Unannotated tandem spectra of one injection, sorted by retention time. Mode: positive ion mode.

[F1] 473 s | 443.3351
443.3346 / 100%, 439.5319 / 5%, 437.9413 / 5%, 373.2310 / 5%, 341.2285 / 9%, 339.2045 / 8%,
338.8202 / 7%, 329.0670 / 8%, 323.2155 / 9%, 231.0822 / 12%, 228.0673 / 6%, 222.9865 / 7%,
214.1121 / 6%, 184.0632 / 10%, 177.0917 / 15%, 168.0004 / 7%, 164.9305 / 9%, 162.0482 / 11%,
154.0543 / 7%, 147.1269 / 9%, 100.0779 / 13%

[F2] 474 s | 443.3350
443.3351 / 100%, 439.7195 / 6%, 435.4781 / 6%, 414.7288 / 9%, 387.1296 / 5%, 359.1383 / 7%,
352.7328 / 11%, 337.2122 / 8%, 326.9897 / 6%, 320.9039 / 8%, 320.2348 / 6%, 316.9740 / 6%,
275.1190 / 5%, 247.0939 / 7%, 196.0179 / 7%, 188.9798 / 7%, 185.0138 / 8%, 181.0391 / 8%,
155.9848 / 7%, 147.0835 / 8%, 135.0800 / 7%, 95.0557 / 7%

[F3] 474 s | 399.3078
399.3081 / 100%, 397.1792 / 7%, 355.2162 / 6%, 345.3314 / 7%, 341.3240 / 11%, 339.2192 / 10%,
337.2086 / 6%, 319.2040 / 11%, 309.1694 / 10%, 302.2530 / 6%, 296.1738 / 6%, 281.1126 / 9%,
272.0776 / 10%, 262.9161 / 8%, 241.0444 / 12%, 203.0657 / 11%, 202.0246 / 7%, 181.9523 / 9%,
166.0121 / 10%, 143.0081 / 7%, 99.0802 / 9%, 81.0687 / 11%

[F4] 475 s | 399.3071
399.3090 / 100%, 393.2115 / 8%, 367.3517 / 9%, 343.2215 / 9%, 340.0873 / 8%, 337.1902 / 10%,
315.1433 / 10%, 297.3071 / 9%, 296.2970 / 8%, 283.1894 / 11%, 250.2504 / 10%, 238.1213 / 10%,
236.9571 / 11%, 201.0537 / 12%, 178.0213 / 14%, 167.8381 / 11%, 147.0377 / 11%, 143.0089 / 13%,
125.0035 / 11%, 119.0878 / 11%, 102.0905 / 11%, 95.0848 / 13%

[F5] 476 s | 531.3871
531.3860 / 100%, 529.3685 / 11%, 413.1957 / 10%, 409.0242 / 11%, 407.3294 / 11%, 392.0653 / 10%,
383.7225 / 9%, 371.1600 / 10%, 365.2554 / 10%, 289.0061 / 11%, 265.0833 / 13%, 262.1881 / 9%,
259.2448 / 9%, 253.0949 / 13%, 248.8154 / 10%, 224.8784 / 11%, 209.0636 / 12%, 207.9871 / 10%,
202.8929 / 10%, 174.0704 / 16%, 164.9228 / 11%, 134.0216 / 14%

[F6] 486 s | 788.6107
788.6100 / 7%, 786.5803 / 7%, 749.0148 / 7%, 743.4109 / 8%, 734.2525 / 6%, 728.5057 / 7%,
689.6563 / 7%, 676.0521 / 6%, 648.5007 / 6%, 605.5305 / 8%, 603.5314 / 10%, 533.1855 / 6%,
499.2579 / 11%, 419.2386 / 10%, 401.1906 / 7%, 385.9064 / 7%, 290.8983 / 8%, 251.1570 / 7%,
229.1554 / 10%, 184.0730 / 100%, 146.9823 / 7%, 139.1159 / 7%

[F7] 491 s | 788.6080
786.5919 / 7%, 785.0511 / 7%, 747.5200 / 6%, 723.3859 / 9%, 666.4885 / 7%, 603.5326 / 11%,
580.5438 / 7%, 529.3234 / 6%, 525.3702 / 8%, 517.6576 / 9%, 424.1986 / 6%, 369.2328 / 7%,
282.2838 / 7%, 207.1139 / 6%, 201.1611 / 7%, 186.0808 / 8%, 185.0769 / 12%, 184.0736 / 100%,
164.0052 / 7%, 154.1358 / 9%, 97.1036 / 11%, 79.8687 / 8%

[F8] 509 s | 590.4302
590.4275 / 100%, 587.4221 / 26%, 580.4904 / 20%, 519.0917 / 18%, 512.9280 / 26%, 431.3148 / 17%,
429.0060 / 19%, 399.2418 / 18%, 368.2476 / 18%, 354.2613 / 19%, 353.2742 / 22%, 333.2632 / 24%,
317.2323 / 19%, 310.9825 / 27%, 309.3301 / 17%, 291.2204 / 16%, 274.0945 / 22%, 257.9438 / 22%,
213.1097 / 17%, 176.1377 / 25%, 157.1239 / 20%, 117.0924 / 29%

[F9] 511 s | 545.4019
545.4016 / 100%, 543.7812 / 7%, 536.3247 / 7%, 525.4242 / 9%, 502.1443 / 9%, 485.1714 / 12%,
480.9513 / 6%, 461.2350 / 9%, 371.1599 / 10%, 369.2590 / 6%, 357.2719 / 12%, 349.2762 / 11%,
270.2444 / 8%, 263.8806 / 5%, 216.9223 / 8%, 188.9414 / 9%, 145.1228 / 9%, 118.0855 / 12%

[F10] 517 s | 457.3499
457.3462 / 100%, 455.1416 / 9%, 455.0313 / 8%, 448.8110 / 8%, 434.3293 / 7%, 423.2445 / 18%,
413.7614 / 7%, 409.0647 / 7%, 344.2274 / 13%, 343.2287 / 10%, 313.2720 / 7%, 299.1331 / 7%,
287.1064 / 14%, 284.8139 / 12%, 229.9533 / 9%, 221.9397 / 7%, 191.1006 / 9%, 171.1011 / 10%,
159.9872 / 7%, 157.0191 / 12%, 155.0204 / 12%, 145.0126 / 10%

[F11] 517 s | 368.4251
368.4243 / 100%, 366.4055 / 7%, 355.4368 / 7%, 350.3360 / 8%, 349.3321 / 9%, 339.2482 / 7%,
326.3354 / 9%, 325.3247 / 17%, 324.3265 / 50%, 323.2617 / 9%, 311.2979 / 7%, 297.0704 / 12%,
264.1906 / 8%, 241.2325 / 13%, 212.1212 / 9%, 204.9137 / 7%, 184.0712 / 5%, 170.9945 / 11%,
135.0406 / 6%, 109.1041 / 9%, 97.0662 / 13%, 91.0539 / 11%

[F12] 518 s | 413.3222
413.3230 / 100%, 411.2140 / 11%, 380.0824 / 10%, 371.1637 / 10%, 366.8945 / 8%, 352.3929 / 9%,
349.8823 / 12%, 344.2164 / 7%, 343.2177 / 10%, 300.0519 / 9%, 248.2168 / 7%, 247.2437 / 12%,
244.1217 / 10%, 225.1645 / 8%, 211.0254 / 10%, 203.0344 / 9%, 200.8620 / 6%, 198.9228 / 9%,
162.9121 / 9%, 123.0839 / 10%

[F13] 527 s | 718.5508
639.2897 / 10%, 577.5219 / 29%, 575.4987 / 23%, 550.4901 / 13%, 549.4849 / 14%, 537.3426 / 9%,
537.2136 / 9%, 519.2501 / 9%, 519.1459 / 9%, 451.2781 / 10%, 405.9864 / 9%, 393.7477 / 11%,
389.2521 / 8%, 335.2983 / 9%, 237.2142 / 10%, 186.0806 / 14%, 185.0772 / 11%, 184.0729 / 100%,
149.1349 / 13%, 112.1102 / 9%, 107.9651 / 9%, 104.1048 / 10%

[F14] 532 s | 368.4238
368.4214 / 100%, 366.3308 / 8%, 355.3321 / 8%, 349.3249 / 12%, 326.3392 / 10%, 325.3342 / 10%,
324.3273 / 32%, 320.3129 / 10%, 273.0390 / 7%, 267.1359 / 14%, 264.2650 / 18%, 252.7566 / 12%,
251.2672 / 12%, 237.7871 / 5%, 231.0580 / 13%, 163.0162 / 11%, 135.1146 / 12%, 111.1169 / 14%,
85.0137 / 15%

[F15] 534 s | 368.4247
368.4209 / 100%, 349.3172 / 9%, 329.0198 / 7%, 326.3351 / 11%, 325.3297 / 35%, 324.3250 / 63%,
268.2740 / 12%, 264.2649 / 9%, 239.1714 / 10%, 229.2093 / 7%, 227.0176 / 8%, 213.1154 / 11%,
191.1445 / 9%, 187.0008 / 8%, 184.0712 / 11%, 132.1046 / 9%, 126.0077 / 12%, 124.1204 / 18%,
123.9212 / 12%, 111.1212 / 13%, 95.0808 / 9%, 86.0965 / 12%

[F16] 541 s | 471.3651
471.3633 / 100%, 469.3459 / 10%, 413.2805 / 6%, 385.2230 / 8%, 357.1367 / 6%, 333.4082 / 7%,
331.1399 / 7%, 315.1856 / 7%, 275.1782 / 8%, 268.0040 / 6%, 263.1965 / 9%, 204.2031 / 11%,
200.0094 / 9%, 199.0883 / 7%, 198.2002 / 11%, 153.0910 / 12%, 147.0593 / 8%, 144.9504 / 5%,
125.0968 / 8%, 123.0531 / 9%, 121.1093 / 11%, 94.0717 / 9%

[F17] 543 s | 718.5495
649.5228 / 7%, 607.3947 / 8%, 578.5156 / 15%, 577.5157 / 27%, 532.3226 / 7%, 508.5878 / 8%,
387.2581 / 8%, 371.2555 / 11%, 361.7343 / 10%, 361.2354 / 8%, 311.2627 / 11%, 245.1290 / 9%,
244.1061 / 10%, 239.2317 / 14%, 238.2285 / 7%, 186.0764 / 8%, 185.0920 / 8%, 184.1770 / 12%,
184.0726 / 100%, 142.9494 / 8%, 115.0742 / 7%, 53.9981 / 8%

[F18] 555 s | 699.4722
699.4775 / 23%, 684.5123 / 15%, 646.4561 / 13%, 629.9747 / 14%, 603.4083 / 13%, 561.5213 / 18%,
480.8723 / 13%, 460.2958 / 17%, 373.2727 / 13%, 367.2756 / 14%, 339.9807 / 13%, 339.8011 / 15%,
339.2880 / 27%, 339.1748 / 16%, 337.2800 / 19%, 245.1725 / 13%, 244.1689 / 17%, 233.1778 / 21%,
186.1194 / 43%, 184.0717 / 100%, 117.0951 / 14%, 64.8881 / 15%

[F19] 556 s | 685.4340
685.4352 / 100%, 679.4511 / 9%, 665.4383 / 10%, 664.4514 / 11%, 498.1696 / 11%, 459.1579 / 10%,
429.2773 / 10%, 423.0930 / 9%, 417.2297 / 8%, 390.2525 / 12%, 384.1311 / 8%, 361.0729 / 9%,
353.2888 / 8%, 346.2292 / 9%, 341.3015 / 8%, 313.2192 / 8%, 279.1725 / 11%, 218.9205 / 10%,
215.1661 / 8%, 175.1327 / 10%, 157.1212 / 8%, 148.1291 / 8%

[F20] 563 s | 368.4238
368.4278 / 100%, 366.4109 / 7%, 349.3358 / 8%, 345.2202 / 4%, 328.2558 / 4%, 325.3304 / 8%,
324.3245 / 52%, 324.2703 / 4%, 324.0555 / 4%, 200.2061 / 5%, 184.8920 / 7%, 184.1926 / 4%,
184.1683 / 7%, 184.0730 / 7%, 183.1847 / 8%, 160.0526 / 6%, 140.9623 / 6%, 121.1027 / 7%,
114.0550 / 5%, 111.0855 / 4%, 95.0886 / 5%, 85.1035 / 8%

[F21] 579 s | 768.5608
628.5275 / 44%, 627.5327 / 26%, 624.5057 / 13%, 623.5036 / 18%, 608.5815 / 10%, 580.5432 / 11%,
387.3015 / 11%, 342.3062 / 19%, 313.2899 / 14%, 247.2001 / 13%, 210.2148 / 11%, 203.1761 / 18%,
201.1637 / 11%, 195.0004 / 26%, 185.1057 / 11%, 184.1101 / 17%, 184.0724 / 100%, 125.0968 / 11%,
120.9650 / 20%, 109.1021 / 13%, 95.0809 / 11%, 86.1004 / 13%

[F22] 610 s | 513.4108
513.4084 / 100%, 511.3315 / 11%, 469.3809 / 9%, 469.3507 / 11%, 457.2934 / 9%, 455.7728 / 10%,
429.0007 / 9%, 391.8990 / 8%, 354.8967 / 9%, 337.8138 / 8%, 336.9886 / 11%, 329.2175 / 12%,
294.0625 / 8%, 274.9962 / 9%, 245.2344 / 9%, 190.8996 / 11%, 190.8749 / 10%, 184.8889 / 8%,
181.9518 / 11%, 179.1020 / 11%, 175.0706 / 12%, 137.0087 / 9%

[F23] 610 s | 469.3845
469.3847 / 100%, 466.5256 / 7%, 462.1436 / 8%, 455.6922 / 17%, 443.3145 / 7%, 434.2000 / 6%,
430.2038 / 7%, 426.4067 / 8%, 408.7779 / 6%, 385.1714 / 6%, 371.1629 / 11%, 368.1856 / 11%,
302.7672 / 8%, 298.1707 / 12%, 284.8167 / 6%, 267.2717 / 6%, 252.8887 / 7%, 212.2424 / 9%,
184.9835 / 10%, 155.1414 / 10%, 133.9706 / 6%, 132.9969 / 10%

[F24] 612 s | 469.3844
469.3847 / 100%, 467.8106 / 9%, 425.2133 / 7%, 395.2237 / 8%, 366.8635 / 9%, 330.9188 / 7%,
307.8245 / 9%, 302.2212 / 8%, 270.2353 / 8%, 270.1688 / 7%, 254.2627 / 6%, 239.1435 / 6%,
217.1240 / 7%, 212.2368 / 6%, 173.0723 / 9%, 160.9111 / 8%, 133.0864 / 9%, 120.9429 / 6%,
107.0889 / 9%, 97.1014 / 8%, 95.0846 / 7%, 89.0655 / 8%

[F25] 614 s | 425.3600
425.3587 / 100%, 387.1803 / 14%, 380.9861 / 11%, 370.3333 / 13%, 331.2594 / 15%, 322.1656 / 11%,
311.0421 / 14%, 282.9084 / 13%, 251.1821 / 11%, 242.2897 / 17%, 231.0006 / 14%, 200.8706 / 11%,
195.1033 / 13%, 185.8897 / 16%, 184.8849 / 22%, 171.0001 / 14%, 161.9976 / 14%, 161.1284 / 12%,
116.0787 / 13%, 99.0782 / 12%, 99.0525 / 13%, 77.0393 / 11%

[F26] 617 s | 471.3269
471.3259 / 100%, 469.3783 / 54%, 469.2866 / 12%, 429.3141 / 14%, 381.2765 / 19%, 360.3402 / 14%,
345.7372 / 12%, 334.1050 / 14%, 323.9765 / 11%, 284.8170 / 10%, 244.8456 / 11%, 234.9384 / 9%,
221.1495 / 17%, 215.9948 / 15%, 190.9740 / 11%, 186.0071 / 17%, 183.0314 / 13%, 181.9466 / 11%,
175.0392 / 19%, 163.9182 / 10%, 162.9068 / 18%, 119.1006 / 20%

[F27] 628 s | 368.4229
368.4242 / 100%, 349.3138 / 4%, 348.1401 / 4%, 332.8163 / 4%, 325.3590 / 3%, 325.3287 / 11%,
325.1189 / 3%, 324.8214 / 5%, 324.3249 / 31%, 323.1826 / 4%, 284.3039 / 5%, 267.0834 / 7%,
235.1974 / 6%, 209.1350 / 6%, 184.2004 / 6%, 184.1686 / 6%, 184.0737 / 4%, 183.1834 / 5%,
176.0717 / 6%, 112.0744 / 4%, 100.0797 / 6%, 86.0968 / 7%

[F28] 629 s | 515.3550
515.3510 / 100%, 513.4318 / 9%, 513.4158 / 8%, 513.4028 / 12%, 513.3588 / 11%, 512.3375 / 9%,
506.7286 / 11%, 469.3135 / 15%, 444.8732 / 11%, 433.4054 / 8%, 426.7904 / 10%, 377.9108 / 15%,
336.9998 / 10%, 316.8353 / 9%, 311.2063 / 8%, 262.8575 / 9%, 256.2635 / 19%, 226.2602 / 12%,
224.9763 / 12%, 209.1264 / 9%, 170.9657 / 10%, 142.9445 / 10%

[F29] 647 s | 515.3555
515.3556 / 100%, 513.4072 / 36%, 513.3519 / 16%, 512.3891 / 21%, 469.3212 / 18%, 447.3463 / 18%,
429.2813 / 15%, 409.2528 / 16%, 359.2054 / 15%, 336.8004 / 15%, 287.1568 / 17%, 280.8722 / 15%,
277.0045 / 15%, 252.9144 / 17%, 246.1414 / 20%, 215.0873 / 16%, 177.0676 / 21%, 142.0784 / 18%,
134.0191 / 16%, 117.0895 / 15%, 115.9693 / 16%, 99.0761 / 16%

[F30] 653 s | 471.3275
471.3282 / 100%, 469.3876 / 15%, 469.3591 / 13%, 429.3352 / 8%, 415.2467 / 11%, 405.1656 / 8%,
376.0780 / 14%, 287.1705 / 8%, 279.0431 / 10%, 269.2779 / 9%, 269.0430 / 9%, 236.9937 / 10%,
236.9631 / 8%, 201.1720 / 9%, 191.1693 / 10%, 191.0291 / 11%, 176.0640 / 8%, 159.1160 / 11%,
136.9810 / 8%, 135.0037 / 9%, 134.0238 / 10%, 107.9672 / 14%

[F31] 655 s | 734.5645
734.5663 / 9%, 732.5594 / 6%, 677.4486 / 5%, 664.4680 / 6%, 423.0571 / 5%, 421.1253 / 6%,
405.0022 / 6%, 402.8169 / 5%, 341.1847 / 8%, 319.9327 / 6%, 296.9921 / 7%, 208.8932 / 5%,
190.9223 / 8%, 186.0781 / 6%, 185.0776 / 16%, 184.0733 / 100%, 175.1291 / 6%, 158.9629 / 5%,
157.1192 / 5%, 121.1073 / 7%, 100.9309 / 7%, 90.9820 / 8%

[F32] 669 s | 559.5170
559.5168 / 100%, 551.8384 / 6%, 516.3050 / 6%, 515.3372 / 10%, 515.3084 / 6%, 512.5178 / 6%,
490.4309 / 6%, 406.1943 / 6%, 307.2252 / 7%, 301.1317 / 7%, 284.8104 / 6%, 283.1556 / 8%,
275.0329 / 8%, 270.2441 / 7%, 263.9127 / 6%, 226.9546 / 7%, 226.1079 / 7%, 216.9221 / 12%,
163.0008 / 6%, 140.0457 / 6%, 120.9933 / 10%, 90.9780 / 6%

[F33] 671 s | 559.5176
559.5150 / 100%, 555.1260 / 11%, 520.7818 / 8%, 515.3165 / 11%, 513.4588 / 7%, 473.2699 / 7%,
443.2523 / 8%, 436.9761 / 7%, 381.3038 / 8%, 334.0906 / 8%, 307.8038 / 8%, 297.0497 / 9%,
268.0981 / 10%, 223.0634 / 7%, 216.9221 / 14%, 184.8857 / 19%, 162.9983 / 8%, 140.0433 / 7%,
134.0214 / 9%, 123.9432 / 7%, 101.0586 / 7%, 80.9487 / 8%

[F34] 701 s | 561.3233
561.3220 / 58%, 559.5174 / 100%, 559.3757 / 95%, 515.3160 / 17%, 470.3334 / 14%, 421.2873 / 15%,
384.9610 / 13%, 370.7841 / 14%, 300.1443 / 13%, 255.9804 / 13%, 228.1389 / 16%, 226.9547 / 17%,
216.9131 / 13%, 188.9274 / 12%, 185.9230 / 17%, 182.1262 / 17%, 168.0464 / 12%, 162.0529 / 16%,
158.9678 / 14%, 107.9682 / 20%, 90.9760 / 16%, 87.0491 / 14%

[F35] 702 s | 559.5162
559.5131 / 100%, 557.4162 / 9%, 515.4203 / 8%, 515.3198 / 9%, 498.5025 / 9%, 474.9885 / 9%,
457.2857 / 9%, 439.1148 / 8%, 421.2430 / 8%, 286.9919 / 9%, 284.8810 / 9%, 258.9439 / 10%,
247.0280 / 8%, 244.9952 / 8%, 216.9251 / 8%, 203.9928 / 9%, 191.0456 / 8%, 188.0243 / 8%,
120.9933 / 9%, 96.9233 / 11%, 91.9838 / 11%, 90.9743 / 10%

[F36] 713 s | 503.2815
503.2821 / 100%, 501.4263 / 12%, 475.9066 / 18%, 475.2693 / 14%, 458.2784 / 13%, 457.2770 / 34%,
437.2000 / 13%, 435.5266 / 14%, 298.9710 / 13%, 291.0670 / 12%, 288.1510 / 13%, 277.7921 / 15%,
267.1190 / 12%, 264.9855 / 12%, 252.8833 / 13%, 227.0921 / 14%, 217.1092 / 14%, 187.0304 / 12%,
176.9880 / 13%, 176.0649 / 13%, 175.1496 / 15%, 140.9597 / 16%

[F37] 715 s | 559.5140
559.5154 / 100%, 537.3595 / 17%, 525.3498 / 14%, 516.3172 / 16%, 511.2440 / 14%, 477.0301 / 16%,
457.2799 / 22%, 421.2297 / 15%, 399.2286 / 16%, 394.8676 / 14%, 346.8242 / 17%, 322.9286 / 15%,
308.9551 / 17%, 260.9495 / 16%, 253.0657 / 15%, 230.9787 / 19%, 176.0675 / 16%, 158.9642 / 22%,
150.8093 / 16%, 148.0005 / 14%, 134.0235 / 18%, 90.9786 / 30%

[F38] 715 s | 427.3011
427.3025 / 100%, 425.2719 / 10%, 425.2128 / 8%, 424.3238 / 9%, 386.9679 / 9%, 381.2932 / 10%,
371.1780 / 8%, 368.3380 / 7%, 359.0843 / 8%, 357.2484 / 8%, 324.3304 / 9%, 277.0536 / 8%,
243.0104 / 7%, 227.0830 / 8%, 226.9463 / 14%, 224.9850 / 7%, 208.2274 / 7%, 204.0803 / 7%,
190.9682 / 8%, 190.9270 / 9%, 158.9607 / 25%, 110.0944 / 7%

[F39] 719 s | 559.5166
559.5166 / 100%, 557.1567 / 14%, 555.4922 / 15%, 552.9962 / 12%, 549.1528 / 17%, 511.3178 / 12%,
467.3088 / 12%, 457.3117 / 16%, 410.9725 / 11%, 369.2287 / 15%, 321.2530 / 12%, 288.1215 / 13%,
264.1715 / 11%, 257.1241 / 14%, 242.9679 / 11%, 242.9369 / 19%, 233.0476 / 15%, 218.9208 / 12%,
216.9264 / 11%, 189.0508 / 14%, 187.2322 / 15%, 143.0137 / 11%

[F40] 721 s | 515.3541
515.3520 / 100%, 513.4010 / 14%, 513.3550 / 16%, 469.3105 / 27%, 468.3139 / 22%, 411.2744 / 14%,
354.7810 / 16%, 284.8029 / 13%, 284.2771 / 15%, 271.1074 / 18%, 256.2683 / 16%, 242.8466 / 19%,
228.2321 / 16%, 197.0291 / 16%, 185.8932 / 14%, 184.8906 / 18%, 156.0366 / 18%, 132.9832 / 13%,
123.0463 / 16%, 115.0869 / 15%, 102.0903 / 18%, 96.9232 / 19%

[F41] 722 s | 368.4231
368.4219 / 100%, 366.4016 / 6%, 324.3840 / 6%, 324.3260 / 20%, 324.2831 / 8%, 285.0306 / 5%,
271.2373 / 7%, 267.2677 / 7%, 216.9358 / 7%, 204.7819 / 5%, 186.9510 / 7%, 184.9749 / 8%,
184.8869 / 6%, 184.2187 / 9%, 184.1657 / 9%, 172.9802 / 5%, 134.0209 / 8%, 123.1164 / 9%,
97.0638 / 9%, 90.9757 / 7%, 85.0664 / 5%, 82.9439 / 7%

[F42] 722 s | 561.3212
561.3206 / 100%, 559.5136 / 59%, 559.4609 / 12%, 559.3734 / 58%, 516.3118 / 14%, 515.3304 / 16%,
513.5467 / 10%, 457.2931 / 11%, 439.8754 / 14%, 401.2727 / 10%, 395.2381 / 14%, 395.1235 / 10%,
310.3080 / 23%, 290.9407 / 11%, 242.2760 / 12%, 222.9734 / 11%, 200.9033 / 11%, 196.9223 / 12%,
170.9625 / 16%, 120.0021 / 11%, 118.9743 / 11%, 107.0618 / 14%

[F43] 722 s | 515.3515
515.3549 / 100%, 513.4173 / 33%, 469.3580 / 17%, 449.1921 / 17%, 426.7983 / 16%, 422.3759 / 16%,
411.2764 / 30%, 357.1461 / 15%, 336.8004 / 21%, 316.1976 / 18%, 313.2389 / 18%, 313.0454 / 20%,
307.0044 / 17%, 297.8987 / 16%, 289.0930 / 20%, 277.3276 / 25%, 256.2614 / 21%, 197.9837 / 19%,
160.0292 / 25%, 142.1252 / 20%, 134.9984 / 17%, 118.1216 / 16%

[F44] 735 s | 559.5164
559.5148 / 100%, 549.8330 / 10%, 540.9751 / 9%, 537.1030 / 9%, 515.3303 / 10%, 469.2958 / 8%,
458.2769 / 9%, 458.0684 / 9%, 457.2784 / 17%, 438.9193 / 10%, 388.8600 / 9%, 342.8569 / 8%,
279.1162 / 8%, 256.9996 / 8%, 226.9515 / 8%, 220.1370 / 13%, 216.9194 / 11%, 184.8866 / 15%,
174.9553 / 8%, 158.9630 / 12%, 122.9362 / 9%, 96.9292 / 11%

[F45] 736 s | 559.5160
559.5123 / 100%, 557.4390 / 18%, 542.2980 / 12%, 536.8586 / 10%, 515.3571 / 23%, 493.4424 / 11%,
458.2895 / 12%, 391.2192 / 10%, 355.0884 / 13%, 354.8899 / 12%, 326.0016 / 14%, 324.9938 / 12%,
286.8370 / 12%, 275.9634 / 12%, 231.2724 / 17%, 216.9234 / 10%, 184.8784 / 13%, 176.0639 / 10%,
158.9669 / 17%, 157.1263 / 12%, 124.9323 / 10%, 80.9452 / 10%

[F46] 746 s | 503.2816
503.2787 / 100%, 501.4554 / 12%, 501.3217 / 16%, 458.2816 / 18%, 457.2767 / 35%, 437.2257 / 7%,
436.9929 / 9%, 436.3159 / 11%, 393.3019 / 7%, 351.3300 / 8%, 335.8298 / 8%, 311.1295 / 9%,
218.9146 / 9%, 208.9513 / 7%, 197.1213 / 8%, 184.8911 / 19%, 171.1271 / 9%, 168.0775 / 7%,
162.0495 / 10%, 160.0350 / 9%, 140.9599 / 8%, 128.9523 / 8%

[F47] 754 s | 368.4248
368.4228 / 100%, 354.3654 / 5%, 350.3318 / 4%, 325.3307 / 6%, 324.3263 / 21%, 319.9140 / 7%,
290.0846 / 5%, 287.3419 / 3%, 285.8915 / 3%, 246.9903 / 5%, 244.8923 / 4%, 184.8923 / 5%,
184.1627 / 4%, 183.1900 / 5%, 180.0611 / 4%, 164.0073 / 5%, 146.1013 / 4%, 134.1157 / 4%,
133.0910 / 3%, 86.0966 / 5%, 81.0685 / 6%, 80.9487 / 7%

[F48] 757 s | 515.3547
515.3583 / 100%, 513.4323 / 9%, 472.3757 / 10%, 470.3469 / 9%, 444.7985 / 11%, 411.2727 / 11%,
364.3062 / 11%, 353.2368 / 11%, 312.0336 / 13%, 311.0491 / 10%, 283.2652 / 11%, 256.2677 / 11%,
254.9800 / 12%, 254.8594 / 9%, 236.9816 / 10%, 182.9565 / 9%, 177.0043 / 10%, 176.0633 / 9%,
170.9608 / 11%, 158.9681 / 11%, 151.0760 / 9%, 140.9647 / 9%

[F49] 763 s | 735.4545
735.4464 / 62%, 698.9579 / 10%, 653.9887 / 9%, 632.5372 / 10%, 554.3631 / 11%, 503.3296 / 10%,
478.5607 / 10%, 409.1365 / 12%, 381.9952 / 11%, 375.2380 / 10%, 362.9292 / 16%, 298.9750 / 11%,
270.9842 / 11%, 252.8734 / 11%, 226.9523 / 21%, 216.9163 / 12%, 185.1029 / 10%, 185.0760 / 11%,
184.0710 / 100%, 162.0658 / 10%, 160.9718 / 13%, 158.9655 / 10%

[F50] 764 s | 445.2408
445.2413 / 100%, 443.2971 / 34%, 416.7712 / 18%, 400.2351 / 19%, 399.2388 / 52%, 392.9197 / 15%,
342.1930 / 16%, 341.1958 / 18%, 317.1826 / 16%, 311.1190 / 17%, 287.8817 / 16%, 243.9385 / 18%,
242.9305 / 17%, 242.8438 / 17%, 226.1200 / 14%, 222.1708 / 17%, 176.0666 / 35%, 160.0250 / 15%,
143.0088 / 18%, 135.0106 / 23%, 134.0215 / 17%, 98.9871 / 20%

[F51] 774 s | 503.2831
503.2845 / 100%, 458.2817 / 12%, 457.2816 / 26%, 456.8620 / 9%, 455.3422 / 10%, 421.1625 / 12%,
399.2380 / 9%, 398.9090 / 11%, 365.1991 / 11%, 300.9658 / 9%, 295.1761 / 10%, 272.0912 / 10%,
256.2614 / 9%, 211.0346 / 10%, 193.1289 / 13%, 184.8931 / 10%, 176.0671 / 17%, 165.0303 / 10%,
165.0125 / 10%, 163.0021 / 10%, 162.0434 / 9%, 150.0153 / 11%

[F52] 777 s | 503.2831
503.2855 / 100%, 501.3382 / 20%, 500.3875 / 17%, 443.0446 / 18%, 411.2593 / 17%, 399.2325 / 19%,
385.1693 / 18%, 371.1723 / 15%, 284.8080 / 17%, 252.8757 / 22%, 240.9677 / 17%, 228.9602 / 22%,
206.8939 / 19%, 198.8673 / 15%, 193.0102 / 17%, 184.8891 / 33%, 176.9994 / 17%, 176.0618 / 19%,
175.9484 / 16%, 163.0056 / 17%, 162.9961 / 18%, 158.9677 / 18%

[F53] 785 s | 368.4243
368.4243 / 100%, 349.3238 / 5%, 332.9688 / 3%, 325.4022 / 3%, 325.3305 / 6%, 325.1692 / 3%,
324.3247 / 20%, 322.3185 / 3%, 223.0960 / 3%, 198.9871 / 4%, 189.2336 / 4%, 175.1734 / 3%,
162.0555 / 4%, 133.0887 / 4%, 123.1147 / 3%, 117.0852 / 4%, 111.1148 / 3%, 111.0708 / 3%,
107.9671 / 5%, 95.0851 / 3%, 85.0998 / 3%, 81.0686 / 2%

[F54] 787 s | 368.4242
368.4237 / 100%, 366.9092 / 1%, 350.3244 / 2%, 347.2283 / 2%, 337.6972 / 2%, 325.3278 / 6%,
324.3846 / 3%, 324.3255 / 20%, 317.3132 / 2%, 275.1712 / 3%, 217.8041 / 2%, 184.8876 / 3%,
183.9523 / 2%, 181.1966 / 3%, 176.0664 / 5%, 172.9782 / 3%, 118.9423 / 2%, 107.9670 / 3%,
95.0303 / 3%, 85.1017 / 4%, 62.0456 / 2%, 48.0303 / 2%

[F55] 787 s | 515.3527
515.3530 / 100%, 513.5151 / 17%, 512.5027 / 20%, 408.8828 / 21%, 363.7938 / 24%, 285.2768 / 21%,
283.2645 / 17%, 256.2610 / 62%, 256.2191 / 16%, 244.8549 / 18%, 242.9333 / 18%, 242.9023 / 18%,
242.8435 / 18%, 235.9480 / 15%, 226.9006 / 17%, 215.1368 / 18%, 176.1033 / 15%, 176.0704 / 20%,
158.9736 / 19%, 157.8870 / 16%, 89.0017 / 17%, 88.0777 / 19%

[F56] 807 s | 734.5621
692.0999 / 14%, 640.5909 / 14%, 618.2545 / 12%, 610.3960 / 12%, 574.3512 / 17%, 524.8721 / 12%,
515.7988 / 9%, 515.7356 / 11%, 478.2928 / 15%, 444.2360 / 11%, 381.0784 / 9%, 355.1853 / 9%,
314.8957 / 12%, 256.0599 / 9%, 255.0684 / 10%, 252.8794 / 10%, 250.9737 / 10%, 232.9287 / 12%,
184.0714 / 100%, 151.9443 / 11%, 135.1167 / 10%, 53.9119 / 11%

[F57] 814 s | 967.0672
923.0096 / 22%, 922.0076 / 100%, 888.4559 / 13%, 874.0809 / 13%, 846.6888 / 15%, 820.5354 / 17%,
807.9149 / 16%, 794.9324 / 19%, 766.2867 / 12%, 564.8157 / 12%, 327.7047 / 16%, 324.8987 / 15%,
308.9340 / 12%, 304.9456 / 13%, 292.9559 / 15%, 289.9458 / 12%, 276.9348 / 12%, 247.9127 / 12%,
217.8804 / 12%, 187.0006 / 13%, 160.0022 / 14%, 131.0692 / 13%

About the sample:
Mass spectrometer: maXis
Run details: run type: pooled QC; method: C18 reverse phase, ESI positive, maXis impact HD
Project: GF vs. SPF Mouse Duodenum
